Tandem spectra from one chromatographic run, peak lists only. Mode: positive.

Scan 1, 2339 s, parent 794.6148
mz_values = [146.983, 164.010, 184.073, 185.079, 666.481, 667.486, 725.553, 732.503, 735.525, 736.522];
intensity_values = [0.174, 0.143, 1.000, 0.090, 0.093, 0.093, 0.183, 0.086, 0.165, 0.137];

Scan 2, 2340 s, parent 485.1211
mz_values = [129.988, 146.982, 147.047, 176.993, 223.069, 300.067, 445.265, 445.939, 446.262, 483.146];
intensity_values = [0.342, 0.397, 0.342, 1.000, 0.424, 0.342, 0.945, 0.438, 0.356, 0.370];

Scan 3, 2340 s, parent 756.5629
mz_values = [146.982, 164.009, 184.073, 226.949, 361.277, 551.500, 573.484, 697.478, 698.479, 756.558];
intensity_values = [0.552, 0.093, 1.000, 0.056, 0.138, 0.060, 0.134, 0.209, 0.128, 0.205];

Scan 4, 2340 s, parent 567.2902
mz_values = [90.063, 90.976, 147.991, 158.963, 226.952, 267.270, 298.353, 312.339, 344.227, 565.367];
intensity_values = [0.159, 0.225, 0.159, 0.603, 0.987, 0.146, 0.159, 0.159, 0.159, 1.000];

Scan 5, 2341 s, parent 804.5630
mz_values = [146.982, 184.074, 226.950, 536.304, 621.486, 745.477, 746.482, 747.488, 749.481, 804.554];
intensity_values = [0.312, 1.000, 0.330, 0.174, 0.246, 0.486, 0.330, 0.141, 0.141, 0.616];

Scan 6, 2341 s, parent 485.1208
mz_values = [176.994, 186.087, 187.059, 200.955, 224.065, 225.054, 226.041, 445.268, 482.227, 482.335];
intensity_values = [0.559, 0.323, 0.397, 0.338, 0.441, 1.000, 0.368, 0.338, 0.397, 0.382];

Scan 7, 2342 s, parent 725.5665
mz_values = [164.009, 184.072, 542.490, 543.490, 666.480, 667.483, 668.492, 722.318, 723.336, 725.561];
intensity_values = [0.302, 0.620, 0.953, 0.294, 1.000, 0.482, 0.247, 0.361, 0.267, 0.518];

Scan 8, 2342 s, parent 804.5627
mz_values = [146.980, 184.074, 185.080, 621.479, 622.483, 625.523, 745.481, 746.485, 747.497, 804.553];
intensity_values = [0.151, 1.000, 0.131, 0.359, 0.083, 0.092, 0.368, 0.169, 0.086, 0.326];

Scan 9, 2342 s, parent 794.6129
mz_values = [146.981, 164.009, 184.073, 185.074, 666.487, 725.561, 732.494, 735.531, 756.556, 794.603];
intensity_values = [0.220, 0.106, 1.000, 0.126, 0.093, 0.147, 0.074, 0.180, 0.080, 0.221];

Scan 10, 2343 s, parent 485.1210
mz_values = [120.963, 176.994, 224.059, 225.043, 268.292, 268.992, 283.049, 445.263, 445.316, 482.225];
intensity_values = [0.483, 0.741, 0.586, 0.621, 0.431, 0.414, 0.655, 1.000, 0.362, 0.431];

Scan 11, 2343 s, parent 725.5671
mz_values = [146.983, 184.073, 339.295, 542.487, 543.490, 666.484, 667.483, 722.325, 723.324, 725.557];
intensity_values = [0.255, 0.479, 0.231, 1.000, 0.235, 0.828, 0.569, 0.353, 0.294, 0.467];

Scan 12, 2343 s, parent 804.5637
mz_values = [146.983, 184.073, 186.077, 386.281, 479.339, 489.240, 621.483, 623.482, 745.486, 746.477];
intensity_values = [0.255, 1.000, 0.100, 0.137, 0.103, 0.112, 0.346, 0.146, 0.371, 0.131];

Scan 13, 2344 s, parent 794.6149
mz_values = [146.981, 164.009, 184.073, 185.075, 226.952, 725.550, 735.525, 736.530, 737.538, 792.486];
intensity_values = [0.222, 0.107, 1.000, 0.129, 0.104, 0.142, 0.187, 0.126, 0.112, 0.082];

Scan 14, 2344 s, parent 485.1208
mz_values = [148.001, 175.052, 177.992, 223.057, 225.072, 359.060, 411.087, 441.294, 445.264, 456.241];
intensity_values = [0.510, 0.490, 0.449, 0.612, 1.000, 0.674, 0.449, 0.531, 0.653, 0.510];

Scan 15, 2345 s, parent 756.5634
mz_values = [146.982, 184.073, 226.953, 361.275, 362.276, 573.484, 574.484, 697.477, 698.485, 756.553];
intensity_values = [0.756, 1.000, 0.116, 0.156, 0.113, 0.255, 0.228, 0.211, 0.156, 0.430];

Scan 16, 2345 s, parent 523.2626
mz_values = [109.099, 155.061, 184.071, 203.177, 244.129, 334.274, 481.236, 521.214, 521.343, 523.255];
intensity_values = [0.018, 0.018, 0.022, 0.022, 0.018, 0.022, 0.019, 0.045, 0.431, 1.000];

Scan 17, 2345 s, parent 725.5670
mz_values = [146.982, 184.071, 339.283, 542.492, 543.495, 666.483, 667.486, 721.336, 722.317, 725.562];
intensity_values = [0.318, 0.446, 0.125, 0.388, 0.270, 1.000, 0.321, 0.135, 0.233, 0.541];

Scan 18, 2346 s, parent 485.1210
mz_values = [120.966, 145.998, 176.994, 225.039, 299.065, 445.264, 470.290, 482.218, 482.544, 483.328];
intensity_values = [0.429, 0.429, 1.000, 0.857, 0.510, 0.653, 0.490, 0.571, 0.571, 0.571];

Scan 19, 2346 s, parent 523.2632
mz_values = [135.009, 143.034, 177.090, 255.062, 261.224, 463.301, 482.684, 521.147, 521.202, 521.345];
intensity_values = [0.064, 0.067, 0.173, 0.070, 0.064, 0.079, 0.067, 0.070, 0.176, 1.000];

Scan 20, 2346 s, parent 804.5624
mz_values = [146.980, 184.074, 387.290, 430.916, 621.488, 745.473, 746.479, 747.496, 748.487, 804.553];
intensity_values = [0.343, 1.000, 0.109, 0.183, 0.259, 0.382, 0.294, 0.144, 0.117, 0.335];

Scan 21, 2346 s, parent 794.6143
mz_values = [120.969, 146.984, 164.007, 184.072, 667.490, 725.561, 726.559, 735.526, 791.571, 794.603];
intensity_values = [0.090, 0.123, 0.098, 1.000, 0.126, 0.169, 0.147, 0.111, 0.102, 0.199];

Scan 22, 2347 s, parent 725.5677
mz_values = [184.074, 226.949, 339.288, 542.491, 543.493, 666.485, 667.487, 722.323, 723.320, 725.557];
intensity_values = [0.681, 0.191, 0.223, 1.000, 0.239, 0.968, 0.430, 0.267, 0.223, 0.538];

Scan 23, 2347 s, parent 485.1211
mz_values = [137.059, 225.055, 227.038, 227.103, 284.057, 301.062, 417.335, 450.772, 483.344, 483.401];
intensity_values = [0.600, 0.657, 1.000, 0.743, 0.629, 0.942, 0.685, 0.771, 0.685, 0.600];

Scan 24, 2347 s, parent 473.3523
mz_values = [103.043, 121.063, 132.988, 156.078, 158.967, 293.051, 370.237, 411.309, 429.954, 471.319];
intensity_values = [0.500, 0.545, 0.636, 0.636, 0.568, 0.477, 0.500, 0.636, 0.477, 1.000];

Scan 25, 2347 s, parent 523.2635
mz_values = [123.038, 142.061, 165.166, 177.094, 348.861, 383.257, 520.680, 521.214, 521.256, 521.345];
intensity_values = [0.074, 0.074, 0.071, 0.071, 0.062, 0.065, 0.068, 0.110, 0.080, 1.000];

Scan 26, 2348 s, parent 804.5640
mz_values = [146.983, 184.074, 185.076, 313.280, 621.489, 622.491, 745.476, 746.476, 750.504, 804.559];
intensity_values = [0.336, 1.000, 0.139, 0.101, 0.277, 0.123, 0.301, 0.264, 0.099, 0.389];

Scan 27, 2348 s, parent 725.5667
mz_values = [146.981, 164.010, 184.072, 226.952, 542.490, 543.497, 666.480, 667.479, 668.494, 722.320];
intensity_values = [0.435, 0.198, 0.676, 0.119, 0.942, 0.320, 1.000, 0.227, 0.176, 0.259];

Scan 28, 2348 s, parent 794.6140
mz_values = [146.983, 164.006, 184.073, 185.082, 725.557, 726.573, 735.529, 736.538, 737.538, 791.583];
intensity_values = [0.155, 0.136, 1.000, 0.125, 0.312, 0.116, 0.153, 0.159, 0.116, 0.134];

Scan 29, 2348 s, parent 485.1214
mz_values = [176.991, 224.062, 225.058, 226.045, 283.048, 299.063, 300.063, 301.068, 357.073, 482.229];
intensity_values = [0.963, 0.685, 1.000, 0.741, 0.648, 0.611, 0.574, 0.926, 0.592, 0.796];

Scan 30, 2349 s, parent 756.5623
mz_values = [146.982, 184.074, 361.276, 362.275, 363.290, 573.484, 574.488, 614.575, 697.480, 698.484];
intensity_values = [0.693, 1.000, 0.174, 0.207, 0.128, 0.225, 0.130, 0.082, 0.358, 0.160];

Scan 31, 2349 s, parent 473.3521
mz_values = [121.011, 135.004, 163.069, 166.130, 231.081, 313.264, 315.170, 459.147, 471.292, 473.346];
intensity_values = [0.018, 0.018, 0.018, 0.018, 0.015, 0.016, 0.016, 0.018, 0.028, 1.000];

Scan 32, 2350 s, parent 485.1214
mz_values = [189.219, 223.063, 225.060, 226.049, 227.047, 282.047, 300.058, 301.056, 302.056, 445.255];
intensity_values = [0.371, 0.471, 1.000, 0.500, 0.629, 0.486, 0.786, 0.557, 0.414, 0.414];

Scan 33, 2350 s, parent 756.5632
mz_values = [146.982, 184.073, 226.953, 361.275, 362.277, 551.495, 573.483, 574.493, 697.484, 698.481];
intensity_values = [0.311, 1.000, 0.059, 0.132, 0.091, 0.087, 0.138, 0.110, 0.208, 0.087];

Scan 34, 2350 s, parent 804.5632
mz_values = [146.982, 164.007, 184.072, 313.272, 362.934, 621.488, 622.486, 624.504, 745.480, 746.491];
intensity_values = [0.441, 0.125, 1.000, 0.108, 0.115, 0.398, 0.211, 0.165, 0.312, 0.222];

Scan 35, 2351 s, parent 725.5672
mz_values = [146.981, 164.007, 184.070, 339.289, 542.491, 543.496, 666.482, 667.487, 722.327, 723.322];
intensity_values = [0.260, 0.201, 0.427, 0.156, 0.521, 0.190, 1.000, 0.268, 0.346, 0.212];

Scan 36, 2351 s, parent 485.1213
mz_values = [223.066, 224.060, 225.039, 225.060, 227.039, 281.044, 300.058, 301.061, 302.059, 482.215];
intensity_values = [0.661, 0.949, 0.661, 1.000, 1.000, 0.610, 0.915, 0.983, 0.780, 0.627];

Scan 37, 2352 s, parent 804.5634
mz_values = [146.981, 164.009, 184.074, 185.077, 226.949, 621.490, 622.485, 623.492, 745.474, 746.489];
intensity_values = [0.218, 0.120, 1.000, 0.112, 0.117, 0.224, 0.115, 0.078, 0.277, 0.129];

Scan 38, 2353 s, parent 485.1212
mz_values = [176.994, 223.064, 224.063, 225.057, 226.064, 283.048, 301.061, 445.263, 482.234, 483.226];
intensity_values = [0.538, 0.477, 0.569, 0.877, 0.354, 0.708, 0.538, 1.000, 0.738, 0.800];

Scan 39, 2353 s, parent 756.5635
mz_values = [146.982, 184.074, 361.275, 362.273, 485.110, 551.509, 552.508, 573.482, 697.479, 698.480];
intensity_values = [0.835, 1.000, 0.215, 0.127, 0.136, 0.138, 0.121, 0.354, 0.412, 0.202];

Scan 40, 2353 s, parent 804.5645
mz_values = [146.981, 184.072, 185.075, 621.483, 622.474, 745.475, 745.533, 746.483, 747.486, 804.556];
intensity_values = [0.232, 1.000, 0.099, 0.283, 0.158, 0.252, 0.097, 0.168, 0.082, 0.322];

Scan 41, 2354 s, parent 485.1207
mz_values = [122.090, 149.045, 226.063, 227.043, 247.214, 299.059, 300.070, 301.061, 480.232, 482.229];
intensity_values = [0.571, 0.857, 0.905, 0.548, 0.548, 0.738, 0.548, 0.810, 0.905, 1.000];

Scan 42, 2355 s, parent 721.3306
mz_values = [125.001, 177.092, 178.092, 184.073, 185.076, 226.949, 345.133, 542.487, 666.485, 667.486];
intensity_values = [0.048, 0.185, 0.047, 1.000, 0.052, 0.124, 0.045, 0.112, 0.192, 0.097];

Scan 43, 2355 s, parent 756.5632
mz_values = [146.981, 164.008, 184.073, 361.275, 362.278, 551.504, 573.485, 574.483, 697.482, 698.479];
intensity_values = [0.636, 0.085, 1.000, 0.107, 0.118, 0.133, 0.249, 0.121, 0.305, 0.191];

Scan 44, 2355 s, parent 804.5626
mz_values = [146.983, 164.003, 184.072, 226.951, 469.255, 621.480, 622.488, 745.478, 746.482, 748.573];
intensity_values = [0.394, 0.182, 1.000, 0.203, 0.111, 0.302, 0.123, 0.283, 0.246, 0.111];

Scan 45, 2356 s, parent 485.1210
mz_values = [208.094, 223.067, 226.060, 227.045, 283.047, 337.097, 362.024, 413.222, 445.262, 482.234];
intensity_values = [0.429, 0.531, 0.388, 0.715, 0.388, 0.449, 0.408, 0.490, 0.980, 1.000];

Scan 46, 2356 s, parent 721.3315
mz_values = [164.006, 177.092, 184.073, 185.076, 226.954, 377.195, 542.490, 599.289, 666.480, 679.453];
intensity_values = [0.083, 0.134, 1.000, 0.055, 0.142, 0.055, 0.138, 0.090, 0.186, 0.055];

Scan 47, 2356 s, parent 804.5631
mz_values = [146.982, 184.074, 226.951, 621.480, 622.480, 738.557, 745.480, 746.487, 756.540, 804.555];
intensity_values = [0.248, 1.000, 0.223, 0.529, 0.317, 0.169, 0.565, 0.166, 0.187, 0.712];

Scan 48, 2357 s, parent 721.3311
mz_values = [165.007, 177.090, 184.073, 185.075, 226.953, 400.188, 542.491, 577.516, 666.483, 721.321];
intensity_values = [0.022, 0.046, 0.459, 0.026, 0.030, 0.021, 0.087, 0.026, 0.127, 1.000];

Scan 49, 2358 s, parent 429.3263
mz_values = [90.977, 158.964, 273.044, 301.146, 359.219, 375.404, 383.214, 412.382, 427.268, 427.299];
intensity_values = [0.412, 1.000, 0.154, 0.184, 0.154, 0.154, 0.162, 0.162, 0.235, 0.265];

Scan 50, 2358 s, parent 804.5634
mz_values = [146.981, 184.073, 185.075, 599.496, 621.485, 622.482, 745.476, 746.474, 749.495, 804.557];
intensity_values = [0.619, 1.000, 0.098, 0.101, 0.465, 0.251, 0.355, 0.202, 0.118, 0.847];

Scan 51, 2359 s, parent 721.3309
mz_values = [104.107, 177.091, 184.074, 185.077, 226.956, 430.909, 542.486, 599.262, 666.480, 667.488];
intensity_values = [0.039, 0.133, 1.000, 0.048, 0.039, 0.056, 0.175, 0.042, 0.191, 0.068];

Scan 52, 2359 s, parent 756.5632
mz_values = [146.981, 184.073, 361.275, 362.280, 551.503, 573.485, 574.495, 697.473, 698.479, 756.557];
intensity_values = [0.792, 1.000, 0.129, 0.129, 0.144, 0.241, 0.129, 0.414, 0.223, 0.264];

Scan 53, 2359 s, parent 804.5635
mz_values = [146.983, 184.074, 226.951, 265.959, 387.298, 621.490, 622.490, 623.493, 745.487, 746.475];
intensity_values = [0.394, 1.000, 0.104, 0.095, 0.101, 0.435, 0.293, 0.092, 0.281, 0.177];

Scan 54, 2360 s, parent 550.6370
mz_values = [117.089, 183.174, 253.255, 298.345, 319.274, 325.133, 326.113, 420.321, 547.382, 548.614];
intensity_values = [0.284, 0.297, 0.297, 0.459, 0.311, 0.311, 0.311, 0.351, 0.432, 1.000];

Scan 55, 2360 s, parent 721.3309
mz_values = [146.983, 174.931, 184.073, 185.079, 362.923, 441.311, 542.488, 599.279, 666.482, 667.475];
intensity_values = [0.068, 0.048, 1.000, 0.117, 0.046, 0.042, 0.273, 0.053, 0.329, 0.097];

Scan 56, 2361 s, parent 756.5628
mz_values = [146.982, 184.073, 361.273, 362.278, 392.292, 551.502, 573.482, 574.484, 697.476, 698.484];
intensity_values = [0.841, 1.000, 0.171, 0.141, 0.093, 0.144, 0.256, 0.115, 0.333, 0.159];

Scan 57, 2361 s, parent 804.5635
mz_values = [146.981, 184.072, 185.080, 186.078, 226.953, 621.484, 622.490, 745.480, 746.494, 804.553];
intensity_values = [0.432, 1.000, 0.184, 0.210, 0.406, 0.469, 0.281, 0.505, 0.376, 0.694];

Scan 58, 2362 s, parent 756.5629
mz_values = [146.981, 184.073, 361.276, 551.501, 573.482, 574.492, 613.553, 697.481, 698.474, 756.553];
intensity_values = [0.731, 1.000, 0.133, 0.137, 0.338, 0.210, 0.133, 0.225, 0.167, 0.433];

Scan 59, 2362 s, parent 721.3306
mz_values = [177.090, 184.074, 185.078, 226.952, 345.134, 542.493, 543.493, 666.482, 667.472, 721.321];
intensity_values = [0.067, 1.000, 0.062, 0.071, 0.102, 0.137, 0.075, 0.224, 0.078, 0.818];

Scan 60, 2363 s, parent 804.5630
mz_values = [146.982, 164.011, 184.073, 185.079, 387.296, 621.486, 622.487, 745.479, 746.479, 804.552];
intensity_values = [0.167, 0.097, 1.000, 0.140, 0.105, 0.341, 0.164, 0.357, 0.247, 0.863];

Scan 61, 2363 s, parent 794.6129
mz_values = [146.982, 164.008, 184.074, 725.560, 731.516, 732.503, 735.520, 736.539, 737.554, 794.608];
intensity_values = [0.327, 0.106, 1.000, 0.210, 0.112, 0.126, 0.331, 0.228, 0.108, 0.445];

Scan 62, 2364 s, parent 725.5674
mz_values = [146.980, 164.008, 184.071, 226.949, 542.487, 543.491, 666.482, 667.488, 722.319, 725.559];
intensity_values = [0.236, 0.182, 0.404, 0.189, 0.814, 0.357, 1.000, 0.436, 0.275, 0.421];

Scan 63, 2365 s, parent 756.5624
mz_values = [146.982, 184.073, 203.174, 361.276, 362.275, 551.499, 573.484, 574.496, 697.478, 698.481];
intensity_values = [0.813, 1.000, 0.095, 0.193, 0.143, 0.176, 0.230, 0.139, 0.333, 0.211];

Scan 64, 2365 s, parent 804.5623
mz_values = [146.980, 164.004, 184.073, 313.279, 621.484, 623.501, 745.483, 746.484, 748.496, 804.553];
intensity_values = [0.204, 0.189, 1.000, 0.119, 0.315, 0.119, 0.451, 0.233, 0.109, 0.490];

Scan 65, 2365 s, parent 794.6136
mz_values = [146.982, 164.008, 184.073, 185.076, 666.483, 725.548, 735.521, 736.523, 737.537, 791.565];
intensity_values = [0.250, 0.387, 1.000, 0.109, 0.099, 0.154, 0.362, 0.130, 0.114, 0.101];

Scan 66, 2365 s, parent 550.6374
mz_values = [159.068, 226.977, 231.181, 298.346, 377.275, 417.289, 486.125, 547.371, 548.423, 548.602];
intensity_values = [0.417, 0.500, 0.458, 1.000, 0.438, 0.417, 0.667, 0.563, 0.834, 0.479];

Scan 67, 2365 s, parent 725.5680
mz_values = [146.980, 184.074, 186.076, 392.299, 542.490, 543.499, 666.481, 667.490, 722.327, 725.560];
intensity_values = [0.331, 0.438, 0.142, 0.171, 0.765, 0.231, 1.000, 0.427, 0.139, 0.534];

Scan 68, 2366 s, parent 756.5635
mz_values = [146.982, 164.008, 184.073, 361.272, 362.276, 551.500, 573.487, 574.486, 697.478, 698.484];
intensity_values = [0.758, 0.141, 1.000, 0.114, 0.125, 0.168, 0.446, 0.130, 0.281, 0.181];

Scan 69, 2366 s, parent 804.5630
mz_values = [146.981, 164.011, 184.074, 185.078, 362.928, 621.485, 622.497, 745.478, 746.484, 747.483];
intensity_values = [0.231, 0.139, 1.000, 0.179, 0.078, 0.332, 0.083, 0.316, 0.131, 0.101];

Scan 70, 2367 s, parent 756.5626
mz_values = [146.983, 184.073, 361.276, 362.275, 363.290, 552.491, 573.485, 574.482, 697.477, 698.486];
intensity_values = [0.848, 1.000, 0.251, 0.162, 0.146, 0.113, 0.273, 0.166, 0.383, 0.176];

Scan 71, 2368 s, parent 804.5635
mz_values = [146.982, 184.074, 226.950, 489.235, 621.486, 622.492, 667.586, 745.480, 746.483, 804.557];
intensity_values = [0.252, 1.000, 0.080, 0.074, 0.234, 0.162, 0.076, 0.404, 0.123, 0.350];

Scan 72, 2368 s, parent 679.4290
mz_values = [116.074, 184.079, 226.960, 227.964, 297.244, 311.303, 362.921, 374.307, 677.478, 679.420];
intensity_values = [0.087, 0.182, 0.140, 0.095, 0.083, 0.159, 0.110, 0.121, 0.648, 1.000];

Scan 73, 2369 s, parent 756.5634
mz_values = [146.982, 184.073, 361.276, 363.289, 393.290, 573.480, 574.478, 697.478, 698.480, 756.552];
intensity_values = [0.875, 1.000, 0.164, 0.093, 0.104, 0.331, 0.094, 0.387, 0.159, 0.588];

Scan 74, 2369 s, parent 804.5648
mz_values = [146.983, 164.007, 184.074, 226.960, 362.921, 621.480, 622.479, 745.471, 746.481, 804.554];
intensity_values = [0.199, 0.141, 1.000, 0.124, 0.119, 0.508, 0.354, 0.332, 0.116, 0.710];

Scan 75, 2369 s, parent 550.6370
mz_values = [119.086, 120.965, 184.080, 317.238, 327.252, 393.218, 411.340, 541.257, 543.271, 548.608];
intensity_values = [0.687, 0.719, 0.687, 0.656, 0.656, 0.750, 1.000, 0.656, 0.750, 0.656];

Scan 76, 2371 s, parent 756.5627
mz_values = [146.982, 184.073, 308.299, 361.272, 551.503, 552.511, 573.483, 574.497, 697.476, 698.478];
intensity_values = [0.532, 1.000, 0.067, 0.133, 0.174, 0.091, 0.277, 0.078, 0.331, 0.119];

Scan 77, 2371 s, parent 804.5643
mz_values = [124.996, 146.980, 184.073, 621.484, 622.485, 745.480, 746.484, 748.485, 748.562, 804.553];
intensity_values = [0.088, 0.474, 1.000, 0.279, 0.116, 0.306, 0.159, 0.086, 0.088, 0.460];

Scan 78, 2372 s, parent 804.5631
mz_values = [146.982, 164.003, 184.074, 599.492, 621.484, 622.487, 745.477, 746.482, 749.539, 804.555];
intensity_values = [0.355, 0.095, 1.000, 0.086, 0.294, 0.245, 0.400, 0.150, 0.113, 0.435];

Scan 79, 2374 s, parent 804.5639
mz_values = [146.981, 164.011, 184.073, 226.951, 387.289, 621.487, 622.483, 745.478, 746.470, 747.490];
intensity_values = [0.281, 0.183, 1.000, 0.173, 0.146, 0.562, 0.146, 0.624, 0.261, 0.180];

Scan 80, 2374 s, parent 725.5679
mz_values = [146.981, 164.007, 184.074, 226.950, 542.489, 543.502, 666.478, 667.483, 683.523, 722.335];
intensity_values = [0.225, 0.149, 0.305, 0.267, 0.882, 0.252, 1.000, 0.458, 0.122, 0.122];

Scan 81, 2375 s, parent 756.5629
mz_values = [146.981, 184.073, 339.286, 361.273, 362.276, 573.486, 574.486, 697.479, 698.481, 756.552];
intensity_values = [0.767, 1.000, 0.105, 0.100, 0.113, 0.353, 0.169, 0.275, 0.126, 0.344];

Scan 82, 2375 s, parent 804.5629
mz_values = [146.983, 184.073, 362.927, 599.501, 621.485, 622.487, 623.499, 745.474, 746.489, 804.551];
intensity_values = [0.195, 1.000, 0.139, 0.114, 0.273, 0.137, 0.139, 0.370, 0.112, 0.493];

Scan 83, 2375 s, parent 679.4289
mz_values = [158.962, 270.980, 322.277, 401.226, 472.301, 552.313, 677.359, 677.397, 677.485, 679.421];
intensity_values = [0.049, 0.064, 0.055, 0.047, 0.047, 0.047, 0.057, 0.064, 0.362, 1.000];

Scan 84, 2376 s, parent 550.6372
mz_values = [296.333, 298.341, 459.828, 548.399, 548.446, 548.609, 548.854];
intensity_values = [0.909, 1.000, 0.879, 0.939, 0.818, 0.879, 0.818];

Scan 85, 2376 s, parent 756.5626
mz_values = [146.982, 164.011, 184.073, 361.271, 551.515, 573.488, 574.495, 697.482, 698.480, 756.553];
intensity_values = [0.793, 0.072, 1.000, 0.131, 0.101, 0.252, 0.083, 0.223, 0.184, 0.511];

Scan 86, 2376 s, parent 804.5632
mz_values = [146.982, 164.009, 184.074, 226.952, 509.189, 600.522, 621.482, 622.488, 745.474, 746.481];
intensity_values = [0.310, 0.118, 1.000, 0.158, 0.124, 0.136, 0.393, 0.331, 0.529, 0.204];

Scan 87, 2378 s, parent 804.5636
mz_values = [146.979, 184.073, 226.950, 621.486, 622.478, 623.501, 735.497, 745.478, 746.478, 804.553];
intensity_values = [0.199, 1.000, 0.246, 0.598, 0.150, 0.106, 0.128, 0.741, 0.299, 0.950];

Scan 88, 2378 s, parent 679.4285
mz_values = [150.127, 200.952, 226.956, 264.269, 298.281, 336.922, 411.228, 552.986, 650.210, 677.473];
intensity_values = [0.340, 0.197, 0.340, 0.179, 0.205, 0.259, 0.205, 0.205, 0.188, 1.000];

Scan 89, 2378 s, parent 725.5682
mz_values = [146.982, 164.007, 184.070, 337.274, 542.491, 543.496, 666.482, 667.487, 685.429, 725.559];
intensity_values = [0.214, 0.191, 0.435, 0.172, 0.515, 0.195, 1.000, 0.901, 0.206, 0.805];

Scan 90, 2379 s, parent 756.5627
mz_values = [146.982, 184.073, 185.075, 226.955, 361.272, 392.289, 551.504, 573.485, 697.480, 698.485];
intensity_values = [0.718, 1.000, 0.103, 0.110, 0.303, 0.100, 0.113, 0.240, 0.270, 0.167];

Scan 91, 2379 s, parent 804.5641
mz_values = [146.980, 184.073, 313.277, 387.298, 548.324, 621.482, 622.488, 745.481, 746.476, 747.491];
intensity_values = [0.385, 1.000, 0.089, 0.092, 0.086, 0.402, 0.191, 0.563, 0.146, 0.119];

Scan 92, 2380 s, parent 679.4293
mz_values = [184.072, 184.091, 316.290, 374.307, 385.385, 621.511, 665.600, 676.465, 677.404, 677.482];
intensity_values = [0.165, 0.173, 0.173, 0.165, 0.195, 0.165, 0.173, 0.293, 0.534, 1.000];

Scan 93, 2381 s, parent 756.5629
mz_values = [146.982, 184.074, 361.273, 362.278, 441.231, 573.489, 574.485, 697.483, 698.483, 756.552];
intensity_values = [0.869, 1.000, 0.144, 0.144, 0.088, 0.285, 0.136, 0.394, 0.192, 0.315];

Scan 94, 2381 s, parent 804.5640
mz_values = [146.982, 184.074, 226.952, 478.338, 621.486, 622.488, 623.493, 745.480, 746.482, 747.486];
intensity_values = [0.207, 1.000, 0.123, 0.095, 0.389, 0.111, 0.084, 0.350, 0.143, 0.186];

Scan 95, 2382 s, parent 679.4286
mz_values = [151.103, 219.183, 287.148, 309.031, 311.264, 605.399, 619.460, 677.236, 677.413, 677.479];
intensity_values = [0.112, 0.098, 0.103, 0.117, 0.112, 0.107, 0.103, 0.154, 0.117, 1.000];

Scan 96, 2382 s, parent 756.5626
mz_values = [146.982, 184.073, 185.075, 361.277, 362.273, 573.483, 574.489, 697.477, 698.473, 756.552];
intensity_values = [0.868, 1.000, 0.111, 0.152, 0.296, 0.360, 0.142, 0.344, 0.185, 0.539];

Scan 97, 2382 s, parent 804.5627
mz_values = [146.981, 184.072, 389.302, 599.511, 621.487, 622.491, 745.477, 746.474, 747.486, 804.554];
intensity_values = [0.266, 1.000, 0.114, 0.101, 0.380, 0.239, 0.309, 0.378, 0.120, 0.599];

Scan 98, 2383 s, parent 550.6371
mz_values = [298.345, 419.185, 485.102, 548.338, 548.846];
intensity_values = [0.808, 1.000, 0.830, 0.936, 0.702];

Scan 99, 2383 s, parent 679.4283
mz_values = [167.993, 195.016, 221.147, 323.264, 374.304, 434.186, 670.688, 674.359, 677.394, 677.480];
intensity_values = [0.220, 0.211, 0.193, 0.202, 0.211, 0.248, 0.202, 0.238, 0.284, 1.000];

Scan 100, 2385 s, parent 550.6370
mz_values = [119.084, 298.345, 419.186, 550.629];
intensity_values = [0.013, 0.009, 0.006, 1.000];

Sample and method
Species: Homo sapiens
Instrument: maXis
This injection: material: sputum; clinical group: cystic fibrosis; method: maXis instrument, HPLC
Data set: CF sputum HPLC CF v non-CF maxis
Tags: Cystic Fibrosis
